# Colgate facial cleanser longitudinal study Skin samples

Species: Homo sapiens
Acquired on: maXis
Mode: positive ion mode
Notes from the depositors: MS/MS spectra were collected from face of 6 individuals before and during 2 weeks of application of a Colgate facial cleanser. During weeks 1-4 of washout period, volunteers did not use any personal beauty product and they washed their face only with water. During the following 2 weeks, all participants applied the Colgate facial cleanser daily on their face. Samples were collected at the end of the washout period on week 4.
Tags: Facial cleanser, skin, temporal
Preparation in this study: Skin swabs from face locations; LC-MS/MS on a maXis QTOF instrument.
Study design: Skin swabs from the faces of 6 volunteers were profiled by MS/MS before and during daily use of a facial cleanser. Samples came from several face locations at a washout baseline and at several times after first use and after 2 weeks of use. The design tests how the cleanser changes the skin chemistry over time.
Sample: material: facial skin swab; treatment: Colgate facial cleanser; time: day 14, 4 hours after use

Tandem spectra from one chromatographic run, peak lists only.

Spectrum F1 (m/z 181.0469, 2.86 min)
93.030 11
95.051 14
103.039 7
121.100 8
123.079 13
126.064 12
153.053 11
164.076 5
181.049 100

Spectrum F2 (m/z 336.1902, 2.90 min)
89.066 45
107.086 43
166.088 100
171.110 43
177.060 43
187.142 42
205.056 46
205.094 89
210.120 54
292.147 49
317.160 47
320.294 39
331.220 44
336.185 39

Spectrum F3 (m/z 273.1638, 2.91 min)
95.083 41
132.107 100
139.112 51
149.136 50
229.218 16
255.125 29
255.236 50
257.253 30

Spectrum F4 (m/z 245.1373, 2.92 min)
76.036 100
169.134 43
171.098 59
182.154 35
191.104 30
209.116 53
222.958 48
226.142 76
228.126 38
228.153 29

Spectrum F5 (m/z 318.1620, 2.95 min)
89.062 47
95.050 28
133.085 27
134.089 68
177.107 61
193.116 30
216.098 24
255.147 28
263.175 27
298.199 27
300.191 26
301.160 51
316.128 25
318.163 100

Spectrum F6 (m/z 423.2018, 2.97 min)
86.096 21
151.072 10
163.072 13
167.071 100
177.089 20
193.092 16
208.075 15
209.085 15
237.107 14
242.162 14
355.156 12
405.186 21
407.201 10
423.204 19

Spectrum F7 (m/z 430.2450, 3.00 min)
136.080 10
206.122 9
216.122 100
217.125 23
227.180 8
231.022 8
263.126 8
283.167 12
302.108 7
303.186 9
306.203 8
322.072 7
387.194 9
430.243 100

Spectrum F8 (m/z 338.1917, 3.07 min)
85.027 7
102.068 7
103.075 7
104.069 8
133.092 12
167.071 8
176.102 11
177.112 10
193.085 8
195.066 8
199.122 8
283.176 10
320.187 13
338.195 100

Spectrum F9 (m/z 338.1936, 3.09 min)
89.059 9
133.083 9
134.089 7
151.098 7
172.129 8
177.109 21
211.111 8
233.120 9
262.142 10
294.089 7
314.221 7
318.211 7
320.180 12
338.191 100

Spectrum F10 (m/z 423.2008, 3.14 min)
84.082 27
129.100 24
163.080 44
167.071 29
179.106 22
191.114 24
197.164 22
235.177 21
263.114 21
295.127 19
351.144 27
373.156 20
406.199 21
423.207 100

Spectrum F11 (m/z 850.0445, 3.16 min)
292.117 7
299.928 16
316.662 8
409.226 10
454.067 7
531.238 7
543.970 9
551.298 8
563.960 15
589.299 7
675.985 12
808.001 100
809.007 19
850.051 47

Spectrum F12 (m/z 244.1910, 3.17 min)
95.083 28
113.098 25
153.127 12
165.129 21
166.131 14
167.115 25
173.101 12
181.123 65
184.133 10
186.105 11
198.184 38
209.117 28
209.158 28
244.194 100

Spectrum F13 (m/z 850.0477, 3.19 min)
237.089 7
240.077 8
299.924 7
309.170 7
317.154 7
372.202 9
403.969 7
411.958 8
543.966 9
655.982 10
808.001 100
808.981 8
847.243 8
850.043 58

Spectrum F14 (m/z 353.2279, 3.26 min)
119.047 5
129.100 7
178.100 7
189.127 6
263.129 5
272.168 6
308.179 6
311.163 6
333.185 6
335.217 15
338.115 6
351.179 28
351.218 11
353.229 100

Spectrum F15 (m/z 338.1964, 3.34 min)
166.033 13
187.094 12
193.050 14
196.079 15
221.162 15
234.158 14
275.026 15
277.143 24
279.192 11
294.179 16
298.031 17
320.274 11
336.294 14
338.194 100

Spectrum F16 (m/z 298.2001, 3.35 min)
76.041 20
97.065 17
109.106 21
112.084 16
122.102 19
123.126 16
213.182 17
215.198 17
219.210 19
257.247 48
279.120 22
279.161 39
279.192 19
298.197 100

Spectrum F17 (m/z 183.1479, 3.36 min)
97.967 30
141.943 27
141.961 47
159.968 25
161.097 100
162.094 22

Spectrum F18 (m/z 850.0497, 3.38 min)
107.051 6
120.077 8
175.982 8
212.917 9
271.088 8
318.935 7
339.949 7
543.963 8
564.966 7
675.976 10
808.004 100
809.000 19
809.055 14
850.043 46

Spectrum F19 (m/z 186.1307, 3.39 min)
77.004 16
96.023 4
109.098 12
143.089 6
145.103 25
146.102 12
163.113 96
164.118 16
181.124 26
182.124 13
186.130 100

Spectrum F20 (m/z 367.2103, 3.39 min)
97.067 19
213.026 16
225.117 14
233.119 12
250.987 12
251.126 56
252.129 25
279.150 12
291.164 13
307.185 18
309.188 16
349.199 13
365.194 46
367.213 100

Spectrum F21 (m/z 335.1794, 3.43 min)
99.046 10
137.061 11
167.075 9
181.048 11
191.068 10
224.130 9
231.106 7
271.108 7
273.064 9
276.200 10
277.108 9
277.184 11
333.284 10
335.184 100

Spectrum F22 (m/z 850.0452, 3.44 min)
227.922 14
232.922 7
236.967 7
244.983 7
299.929 12
319.928 12
543.966 7
563.956 12
564.963 10
675.973 28
676.983 10
808.004 100
843.641 7
850.048 37

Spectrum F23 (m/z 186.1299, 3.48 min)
145.102 5
153.095 6
163.016 5
163.114 100
164.117 5
164.908 6
165.118 5
181.123 36
182.125 8
186.129 52

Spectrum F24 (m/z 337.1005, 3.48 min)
151.074 14
166.092 27
184.068 17
186.024 25
189.116 23
197.125 15
206.202 13
241.160 15
277.228 19
318.153 12
321.137 17
324.212 11
335.181 42
337.105 100

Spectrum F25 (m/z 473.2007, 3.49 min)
90.065 100
93.049 69
197.032 57
211.130 58
217.116 59
235.024 68
271.017 80
307.193 79
358.157 55
414.255 60
428.294 56
437.165 51
457.195 59
471.234 70

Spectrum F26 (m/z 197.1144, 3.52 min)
138.092 21
158.953 15
179.101 29
180.099 12
197.116 100

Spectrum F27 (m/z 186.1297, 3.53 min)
93.073 13
95.016 12
132.089 13
139.112 40
145.104 60
157.122 10
161.967 16
163.115 53
164.123 8
165.120 12
167.146 9
181.122 41
182.128 10
186.130 100

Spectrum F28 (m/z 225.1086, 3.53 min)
85.105 19
112.038 12
121.098 11
154.946 11
155.947 3
165.088 14
179.060 9
191.176 9
207.105 19
225.106 100

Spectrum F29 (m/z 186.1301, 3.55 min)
80.948 13
86.038 14
123.098 8
125.092 8
128.094 14
145.102 23
145.893 8
163.116 72
164.113 21
169.093 10
169.121 7
181.124 25
183.135 8
186.131 100

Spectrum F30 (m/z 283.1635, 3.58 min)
97.104 14
98.055 14
107.051 26
109.096 14
133.106 14
134.999 12
182.117 13
207.143 11
207.176 12
223.129 100
230.010 9
243.225 11
265.145 11
267.055 11

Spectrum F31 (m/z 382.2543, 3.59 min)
107.088 21
135.115 31
163.110 23
215.131 20
221.122 28
236.124 23
250.133 27
263.207 21
281.106 20
308.191 21
364.162 22
364.249 100
365.256 45
382.253 47

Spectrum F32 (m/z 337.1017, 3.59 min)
123.077 42
137.062 41
160.106 64
192.116 46
222.065 32
254.997 37
292.096 41
295.107 38
301.217 41
311.225 33
317.096 57
321.306 40
335.185 100
335.230 36

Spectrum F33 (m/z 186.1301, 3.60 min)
77.004 7
95.019 4
113.020 7
123.112 7
125.062 10
131.030 3
145.097 6
146.107 4
163.114 54
164.113 14
174.872 5
176.111 5
181.127 21
186.130 100

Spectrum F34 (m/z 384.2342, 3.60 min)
213.103 15
214.115 16
223.142 16
237.159 14
249.141 14
283.162 16
291.154 19
346.233 25
347.250 35
364.258 29
367.206 13
382.190 18
382.216 27
384.232 100

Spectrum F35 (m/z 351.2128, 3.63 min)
109.067 15
173.104 19
173.123 16
181.037 16
207.094 15
214.143 19
250.139 19
275.184 17
311.185 15
333.199 17
349.168 21
349.199 36
349.249 19
351.212 100

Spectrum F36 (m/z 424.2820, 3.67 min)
147.057 6
184.070 6
199.052 7
205.122 6
215.131 5
254.080 7
279.135 6
330.169 6
333.212 9
347.211 7
378.285 11
384.186 7
409.237 9
424.283 100

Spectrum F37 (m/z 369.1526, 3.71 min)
110.069 7
117.094 14
175.160 6
184.074 5
221.115 5
229.858 5
231.139 6
233.179 5
307.079 6
307.146 6
367.176 15
367.220 16
367.277 16
369.152 100

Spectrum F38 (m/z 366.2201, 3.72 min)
97.064 11
175.130 22
208.974 10
233.180 16
235.045 11
262.179 16
263.137 11
267.131 10
305.176 10
309.118 11
311.178 10
328.195 14
347.179 14
366.223 100

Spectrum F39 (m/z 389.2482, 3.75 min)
149.023 7
186.038 8
228.128 7
279.230 8
327.181 8
329.013 7
330.208 8
334.236 7
349.100 8
352.249 10
354.252 9
354.277 8
387.229 11
389.247 100

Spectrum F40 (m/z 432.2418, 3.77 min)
114.065 14
121.046 18
127.086 14
163.107 19
165.127 14
173.120 22
227.132 14
242.112 16
258.113 30
304.122 14
368.230 22
371.180 15
420.216 16
432.238 100

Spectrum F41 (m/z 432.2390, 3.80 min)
111.081 16
114.058 18
139.115 19
179.145 15
193.103 16
240.131 19
258.119 21
276.147 21
294.209 19
304.140 18
311.219 20
339.230 19
367.255 18
432.236 100

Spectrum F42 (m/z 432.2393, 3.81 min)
102.056 15
107.085 14
192.104 13
240.101 21
258.125 12
276.137 13
304.118 20
367.246 12
368.935 15
414.204 12
414.236 18
415.244 15
430.181 12
432.234 100

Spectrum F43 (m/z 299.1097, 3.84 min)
162.068 22
173.058 21
195.018 20
200.077 20
200.123 33
203.145 28
216.989 21
226.183 20
243.092 26
251.137 24
257.255 32
280.153 39
297.145 65
299.113 100

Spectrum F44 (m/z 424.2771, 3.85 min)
110.071 100
123.041 98
142.046 74
193.109 70
195.137 81
197.131 72
199.110 69
209.154 83
235.141 69
308.193 85
320.214 84
323.247 90
331.180 69
378.276 72

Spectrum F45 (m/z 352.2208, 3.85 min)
109.069 16
129.053 22
139.111 14
173.105 14
199.122 17
209.079 16
211.055 14
228.137 18
249.148 25
315.192 19
335.065 15
336.249 14
350.198 28
352.218 100

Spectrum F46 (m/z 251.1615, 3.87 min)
194.122 11
209.115 10
235.298 3
251.160 100

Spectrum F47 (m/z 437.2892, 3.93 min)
143.088 17
168.107 21
177.050 13
190.073 17
205.087 14
209.087 14
235.143 16
238.004 19
245.002 13
404.217 16
419.223 13
421.260 15
435.248 34
437.286 100

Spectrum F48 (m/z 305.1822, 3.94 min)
86.032 23
107.069 32
125.095 19
137.058 15
173.100 29
175.152 26
194.084 16
216.141 16
230.089 14
245.146 100
246.158 62
258.189 14
269.073 20
271.192 13

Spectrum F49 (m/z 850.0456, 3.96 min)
131.087 9
177.046 6
317.218 7
360.244 7
425.297 7
452.312 7
468.163 7
543.951 7
569.398 6
655.955 13
675.971 13
807.997 100
808.982 17
850.037 44

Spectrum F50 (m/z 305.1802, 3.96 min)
97.028 20
118.089 19
139.093 24
173.085 18
178.948 11
203.181 11
205.134 19
235.179 17
243.160 14
245.153 100
246.151 18
259.134 20
289.038 13
303.080 13

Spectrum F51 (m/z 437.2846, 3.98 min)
130.084 6
149.130 5
165.125 5
172.147 5
189.128 7
209.131 5
228.089 5
252.974 6
319.140 5
406.110 5
421.268 5
435.231 10
435.268 23
437.285 100

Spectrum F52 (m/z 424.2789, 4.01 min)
111.121 22
129.101 15
133.101 17
168.079 19
175.114 18
177.084 16
177.126 15
183.066 16
211.120 16
281.203 20
289.147 18
378.276 17
392.073 21
424.277 100

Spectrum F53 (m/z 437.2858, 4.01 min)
95.051 22
107.083 25
125.059 20
137.100 27
156.081 21
167.073 17
222.113 15
283.132 16
301.145 16
311.218 19
420.252 16
435.227 16
435.272 69
437.285 100

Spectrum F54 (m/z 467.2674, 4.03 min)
121.041 33
205.084 9
205.138 11
251.128 36
286.200 10
314.085 10
325.175 9
328.058 9
351.184 10
423.285 9
449.266 35
450.262 17
465.270 33
467.272 100

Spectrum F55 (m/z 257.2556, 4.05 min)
95.088 9
114.100 8
163.073 12
164.078 6
168.135 5
193.015 6
199.167 5
210.146 4
212.198 24
213.204 9
234.033 5
239.131 7
257.255 100

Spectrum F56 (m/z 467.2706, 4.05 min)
97.063 6
217.116 8
227.127 7
251.128 10
338.203 7
377.138 7
385.179 7
410.287 8
447.258 13
449.251 9
450.277 7
465.237 12
465.265 11
467.274 100

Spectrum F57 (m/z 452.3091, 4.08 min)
96.091 8
112.087 10
209.076 12
249.109 11
251.096 9
267.110 11
298.151 9
335.174 14
337.179 8
342.054 14
369.235 8
433.242 8
450.249 19
452.310 100

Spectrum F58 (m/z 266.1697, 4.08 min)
110.073 16
123.115 16
137.132 17
149.129 6
162.139 14
189.124 20
189.168 17
207.129 5
221.104 19
227.199 16
247.153 18
266.169 100

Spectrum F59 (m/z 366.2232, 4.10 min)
93.074 8
111.041 9
149.065 8
227.145 6
234.195 7
245.195 8
246.193 7
247.163 7
318.194 9
323.046 6
347.179 7
348.194 7
364.177 7
366.226 100

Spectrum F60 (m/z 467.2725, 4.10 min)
121.041 12
149.094 10
189.120 9
229.152 9
278.167 11
321.110 10
358.177 9
385.255 9
408.172 9
449.257 37
450.266 8
465.253 13
465.281 14
467.274 100

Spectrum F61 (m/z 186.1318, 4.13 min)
95.018 19
111.079 20
122.067 16
127.109 16
134.964 17
141.092 18
142.159 100
146.961 18
163.116 88
164.115 20
169.073 12
186.133 49

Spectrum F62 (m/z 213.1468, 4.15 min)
79.056 9
93.069 19
107.082 14
111.078 21
133.100 62
147.115 22
149.137 66
153.133 20
167.145 29
169.141 10
190.001 17
195.139 100
196.030 10
203.001 10

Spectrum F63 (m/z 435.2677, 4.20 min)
99.076 18
199.147 15
209.080 20
233.115 21
258.184 15
263.049 15
264.233 16
271.175 17
369.196 20
398.262 17
401.209 15
433.220 17
433.255 30
435.274 100

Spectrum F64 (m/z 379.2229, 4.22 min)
121.036 11
153.086 15
177.159 14
191.068 15
215.141 11
308.221 11
311.184 16
326.215 10
359.234 12
361.205 23
362.119 14
377.154 14
377.230 20
379.221 100

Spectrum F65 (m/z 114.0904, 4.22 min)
113.964 16
114.093 100

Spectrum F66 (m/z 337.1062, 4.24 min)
125.097 15
166.126 23
193.121 13
195.106 9
203.182 16
275.221 15
278.181 17
293.107 25
299.201 13
303.197 23
313.161 19
335.174 11
335.222 23
337.108 100

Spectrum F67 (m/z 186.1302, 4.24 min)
79.021 23
107.083 17
111.049 27
118.973 11
121.064 20
123.049 23
128.934 18
141.088 22
142.006 4
163.031 14
163.089 16
163.114 100
186.132 37

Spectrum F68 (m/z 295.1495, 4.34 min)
125.060 20
179.064 21
182.082 14
183.100 15
189.167 21
191.105 17
203.145 15
208.030 20
219.211 13
235.104 17
243.176 15
277.215 22
293.133 23
295.152 100

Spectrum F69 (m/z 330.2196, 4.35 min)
115.085 15
136.087 20
149.060 14
156.076 24
162.025 14
171.137 17
182.090 41
187.131 14
210.077 16
268.198 16
272.147 20
285.187 17
328.243 16
330.217 100

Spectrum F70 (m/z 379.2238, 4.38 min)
121.037 10
121.103 15
153.088 9
163.077 15
211.096 14
224.168 11
228.957 13
249.186 10
308.220 18
321.220 10
326.233 9
361.219 20
377.221 13
379.221 100

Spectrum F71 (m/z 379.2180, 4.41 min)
121.038 16
135.113 17
165.090 15
166.091 28
180.180 12
203.040 12
209.092 12
243.175 29
322.263 12
341.269 12
343.267 13
361.211 39
377.232 35
379.215 100

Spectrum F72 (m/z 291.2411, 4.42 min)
98.097 11
99.096 11
123.115 12
127.076 9
141.102 11
148.119 9
209.165 12
211.167 13
231.213 22
246.217 10
271.232 11
274.214 9
275.221 9
291.240 100

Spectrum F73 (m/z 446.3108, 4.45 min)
156.077 100
157.086 14
158.082 11
167.049 12
170.127 13
252.205 11
286.084 16
355.118 13
382.295 11
386.236 10
391.312 10
427.250 15
428.288 11
430.238 11

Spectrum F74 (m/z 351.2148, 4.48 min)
109.101 62
150.091 71
156.069 78
244.173 58
261.113 55
263.246 68
269.192 65
278.154 87
291.154 100
295.212 70
306.108 88
331.218 69
332.288 69
332.984 60

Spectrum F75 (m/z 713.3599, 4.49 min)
89.024 8
135.029 23
145.049 11
255.230 7
261.060 100
262.063 9
273.242 11
279.075 8
405.108 10
406.107 9
407.113 8
423.112 31
441.123 28
710.387 7

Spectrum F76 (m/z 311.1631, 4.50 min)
81.071 68
131.083 56
153.093 66
177.091 72
177.126 54
209.163 91
236.214 46
252.167 100
252.245 47
277.216 61
291.171 52
293.224 94
294.209 62
309.163 53

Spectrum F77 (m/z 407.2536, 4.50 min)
101.062 5
111.045 13
111.086 5
140.056 5
159.107 5
169.125 5
187.144 6
221.156 4
224.177 5
289.172 4
319.209 4
389.241 6
405.236 8
407.253 100

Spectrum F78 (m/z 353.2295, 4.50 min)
95.049 19
99.084 14
125.092 14
226.186 22
233.064 12
277.127 17
279.231 12
295.147 22
310.237 12
315.200 15
319.185 17
351.214 47
351.287 16
353.226 100

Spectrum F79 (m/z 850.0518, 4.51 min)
228.924 9
236.966 11
248.094 11
250.916 9
293.185 12
451.955 10
461.009 9
595.046 10
635.292 12
675.985 34
695.998 18
808.010 100
809.022 26
850.048 69

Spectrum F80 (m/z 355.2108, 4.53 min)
91.053 15
157.100 17
168.063 13
173.130 15
197.207 14
229.098 16
235.207 16
303.214 14
309.265 15
335.223 14
336.251 16
339.221 15
353.154 20
353.225 100

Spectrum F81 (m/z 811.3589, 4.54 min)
205.033 10
233.026 37
243.049 100
244.049 22
253.071 10
255.220 13
359.062 69
360.065 25
377.068 29
503.094 11
521.114 19
522.119 12
539.122 74
540.130 25

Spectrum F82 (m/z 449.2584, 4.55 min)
97.104 18
149.031 18
167.105 17
195.062 23
245.129 18
275.133 30
307.147 22
311.220 20
315.237 22
430.308 41
431.208 20
447.247 41
447.277 42
449.257 100

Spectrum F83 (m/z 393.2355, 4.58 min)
121.037 13
125.097 12
139.054 14
151.112 14
153.096 15
163.111 16
211.159 11
230.138 11
230.165 11
299.934 11
375.227 73
391.195 26
391.241 18
393.233 100

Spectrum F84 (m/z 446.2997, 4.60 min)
156.075 8
206.044 8
240.232 22
241.233 11
249.113 8
253.117 7
343.154 6
393.082 6
400.288 16
401.301 7
429.279 6
430.314 8
444.248 7
446.302 100

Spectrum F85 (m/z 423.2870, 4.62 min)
101.057 4
213.081 4
223.132 4
237.116 4
240.230 100
241.234 12
271.167 4
304.082 4
365.268 4
369.123 4
405.189 6
421.247 6
421.297 6
423.292 52

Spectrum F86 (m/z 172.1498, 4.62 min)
114.094 30
122.060 19
122.131 5
128.108 100
129.109 36
130.116 24
143.120 20
154.116 7
154.936 21
156.144 94
157.145 21
168.133 7
172.148 67

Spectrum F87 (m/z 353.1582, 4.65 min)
110.068 14
125.061 10
155.102 9
173.134 10
237.184 12
241.191 14
257.076 9
264.229 10
293.237 12
318.230 11
335.176 10
351.208 17
351.250 13
353.156 100

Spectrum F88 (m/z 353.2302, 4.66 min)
156.077 17
198.142 11
218.112 9
227.999 8
261.059 8
285.164 8
293.132 9
331.308 8
333.229 12
335.216 12
345.154 8
351.215 20
351.283 9
353.229 100

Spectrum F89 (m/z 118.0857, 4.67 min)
118.085 100
118.132 19

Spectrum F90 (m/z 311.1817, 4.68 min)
97.063 17
99.043 12
159.116 13
173.138 10
189.164 10
195.113 10
231.194 9
251.235 14
259.205 11
265.216 15
277.222 11
293.217 14
305.121 10
311.178 100

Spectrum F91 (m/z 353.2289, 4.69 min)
167.107 16
171.068 14
192.101 14
282.058 10
291.200 10
294.141 10
309.203 9
317.247 12
328.169 15
331.295 14
351.180 11
351.229 15
351.295 10
353.227 100
